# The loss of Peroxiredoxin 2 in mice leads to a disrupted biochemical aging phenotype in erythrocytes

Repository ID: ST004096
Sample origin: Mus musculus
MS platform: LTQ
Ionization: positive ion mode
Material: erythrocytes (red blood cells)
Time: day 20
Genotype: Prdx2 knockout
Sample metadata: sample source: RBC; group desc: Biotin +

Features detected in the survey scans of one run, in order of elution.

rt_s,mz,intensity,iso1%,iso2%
291,580.6,7.3e4,-,-
291,657.6,6.8e4,-,-
291,578.2,6.6e4,-,-
291,582.2,6.1e4,-,-
291,588.5,5.7e4,-,-
291,807.8,4.7e4,-,-
291,672.9,4.7e4,-,-
291,566.5,4.3e4,-,-
291,793.1,4.1e4,-,-
291,798.9,3.5e4,-,-
291,526.1,3.4e4,-,-
291,589.9,2.9e4,-,-
291,796.4,2.6e4,-,-
291,567.2,2.6e4,-,-
291,856.3,2.4e4,-,-
291,803.5,2.3e4,-,-
292,677.5,6.4e4,-,-
292,671.3,5.9e4,-,-
292,815.5,4.9e4,-,-
292,572.0,3.8e4,-,-
292,812.5,3.2e4,-,-
292,604.9,2.4e4,-,-
292,353.7,1.5e4,-,-
292,439.4,1.3e4,-,-
292,712.4,7.5e4,-,-
292,718.8,6.5e4,-,-
292,701.1,6.2e4,-,-
292,620.3,5.0e4,-,-
292,833.1,4.8e4,-,-
292,832.2,3.3e4,-,-
292,692.3,2.0e4,-,-
292,461.4,1.6e4,-,-
292,328.2,1.3e4,-,-
292,718.0,5.8e4,-,-
292,740.2,5.0e4,67,-
292,459.3,4.2e4,-,-
292,825.6,4.0e4,-,-
292,433.3,3.5e4,-,-
292,408.7,2.9e4,-,-
292,687.1,2.4e4,-,-
